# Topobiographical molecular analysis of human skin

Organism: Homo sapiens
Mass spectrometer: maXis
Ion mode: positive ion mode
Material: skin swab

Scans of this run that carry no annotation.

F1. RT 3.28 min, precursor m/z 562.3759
<peaks>
  <Peak mz="133.0848" intensity="18"/>
  <Peak mz="177.1076" intensity="21"/>
  <Peak mz="243.1264" intensity="23"/>
  <Peak mz="393.2107" intensity="23"/>
  <Peak mz="545.3138" intensity="30"/>
  <Peak mz="553.8292" intensity="66"/>
  <Peak mz="554.3284" intensity="63"/>
  <Peak mz="554.8297" intensity="27"/>
  <Peak mz="556.3067" intensity="100"/>
  <Peak mz="556.8079" intensity="51"/>
</peaks>

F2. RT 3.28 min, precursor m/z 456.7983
<peaks>
  <Peak mz="133.0838" intensity="24"/>
  <Peak mz="221.1382" intensity="16"/>
  <Peak mz="263.1458" intensity="16"/>
  <Peak mz="265.1448" intensity="21"/>
  <Peak mz="285.1591" intensity="28"/>
  <Peak mz="293.6759" intensity="26"/>
  <Peak mz="315.6902" intensity="16"/>
  <Peak mz="448.2588" intensity="100"/>
  <Peak mz="448.7611" intensity="35"/>
  <Peak mz="449.2608" intensity="23"/>
</peaks>

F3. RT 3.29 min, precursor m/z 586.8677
<peaks>
  <Peak mz="133.0845" intensity="24"/>
  <Peak mz="575.8422" intensity="49"/>
  <Peak mz="576.3430" intensity="38"/>
  <Peak mz="576.8447" intensity="23"/>
  <Peak mz="578.3220" intensity="100"/>
  <Peak mz="578.8243" intensity="35"/>
  <Peak mz="579.3206" intensity="30"/>
  <Peak mz="584.3563" intensity="66"/>
  <Peak mz="584.8589" intensity="46"/>
  <Peak mz="585.3561" intensity="17"/>
</peaks>

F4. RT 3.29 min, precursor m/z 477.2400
<peaks>
  <Peak mz="133.0636" intensity="14"/>
  <Peak mz="199.0742" intensity="21"/>
  <Peak mz="219.0846" intensity="19"/>
  <Peak mz="223.0754" intensity="16"/>
  <Peak mz="237.0940" intensity="22"/>
  <Peak mz="279.1385" intensity="83"/>
  <Peak mz="281.1228" intensity="17"/>
  <Peak mz="297.1498" intensity="100"/>
  <Peak mz="298.1523" intensity="19"/>
  <Peak mz="299.1278" intensity="25"/>
</peaks>

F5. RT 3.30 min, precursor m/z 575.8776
<peaks>
  <Peak mz="133.0843" intensity="27"/>
  <Peak mz="199.0981" intensity="15"/>
  <Peak mz="331.1785" intensity="19"/>
  <Peak mz="349.1801" intensity="17"/>
  <Peak mz="365.1370" intensity="24"/>
  <Peak mz="393.2130" intensity="18"/>
  <Peak mz="437.2363" intensity="16"/>
  <Peak mz="567.3295" intensity="100"/>
  <Peak mz="567.8333" intensity="81"/>
  <Peak mz="574.3090" intensity="22"/>
</peaks>

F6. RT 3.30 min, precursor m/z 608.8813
<peaks>
  <Peak mz="133.0857" intensity="39"/>
  <Peak mz="349.1897" intensity="28"/>
  <Peak mz="437.2363" intensity="30"/>
  <Peak mz="597.8568" intensity="95"/>
  <Peak mz="598.3604" intensity="34"/>
  <Peak mz="600.3295" intensity="59"/>
  <Peak mz="600.8368" intensity="36"/>
  <Peak mz="606.3697" intensity="87"/>
  <Peak mz="606.8739" intensity="100"/>
  <Peak mz="607.3690" intensity="28"/>
</peaks>

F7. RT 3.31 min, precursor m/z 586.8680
<peaks>
  <Peak mz="133.0857" intensity="26"/>
  <Peak mz="393.2102" intensity="27"/>
  <Peak mz="575.8432" intensity="52"/>
  <Peak mz="576.3434" intensity="54"/>
  <Peak mz="576.8443" intensity="25"/>
  <Peak mz="578.3206" intensity="100"/>
  <Peak mz="578.8242" intensity="74"/>
  <Peak mz="579.3228" intensity="23"/>
  <Peak mz="584.3566" intensity="53"/>
  <Peak mz="584.8571" intensity="59"/>
</peaks>

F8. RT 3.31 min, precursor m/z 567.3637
<peaks>
  <Peak mz="133.0862" intensity="100"/>
  <Peak mz="177.1129" intensity="52"/>
  <Peak mz="217.1156" intensity="68"/>
  <Peak mz="287.1516" intensity="41"/>
  <Peak mz="470.2811" intensity="44"/>
  <Peak mz="514.2928" intensity="42"/>
  <Peak mz="563.8199" intensity="49"/>
  <Peak mz="564.2871" intensity="52"/>
  <Peak mz="564.7900" intensity="46"/>
  <Peak mz="565.2950" intensity="61"/>
</peaks>

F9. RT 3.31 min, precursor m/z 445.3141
<peaks>
  <Peak mz="124.0776" intensity="10"/>
  <Peak mz="177.1137" intensity="12"/>
  <Peak mz="232.1267" intensity="15"/>
  <Peak mz="428.2635" intensity="26"/>
  <Peak mz="436.7751" intensity="85"/>
  <Peak mz="437.2765" intensity="37"/>
  <Peak mz="437.7785" intensity="27"/>
  <Peak mz="439.2527" intensity="100"/>
  <Peak mz="439.7550" intensity="49"/>
  <Peak mz="440.2511" intensity="16"/>
</peaks>

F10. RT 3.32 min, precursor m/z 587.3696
<peaks>
  <Peak mz="133.0836" intensity="32"/>
  <Peak mz="181.0484" intensity="41"/>
  <Peak mz="393.2064" intensity="44"/>
  <Peak mz="481.2659" intensity="28"/>
  <Peak mz="567.3300" intensity="41"/>
  <Peak mz="575.8413" intensity="43"/>
  <Peak mz="576.3440" intensity="42"/>
  <Peak mz="578.3234" intensity="98"/>
  <Peak mz="584.3565" intensity="100"/>
  <Peak mz="584.8591" intensity="47"/>
</peaks>

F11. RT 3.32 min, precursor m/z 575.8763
<peaks>
  <Peak mz="177.1149" intensity="47"/>
  <Peak mz="305.1580" intensity="46"/>
  <Peak mz="349.1808" intensity="71"/>
  <Peak mz="437.2380" intensity="43"/>
  <Peak mz="481.2611" intensity="43"/>
  <Peak mz="567.3309" intensity="100"/>
  <Peak mz="567.8364" intensity="68"/>
  <Peak mz="573.2744" intensity="68"/>
  <Peak mz="573.7723" intensity="47"/>
  <Peak mz="574.2808" intensity="51"/>
</peaks>

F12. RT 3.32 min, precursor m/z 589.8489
<peaks>
  <Peak mz="133.0863" intensity="22"/>
  <Peak mz="177.1114" intensity="10"/>
  <Peak mz="349.1841" intensity="11"/>
  <Peak mz="437.2331" intensity="15"/>
  <Peak mz="578.3227" intensity="23"/>
  <Peak mz="578.8221" intensity="19"/>
  <Peak mz="586.8347" intensity="41"/>
  <Peak mz="587.3348" intensity="31"/>
  <Peak mz="587.8385" intensity="26"/>
  <Peak mz="589.8406" intensity="100"/>
</peaks>
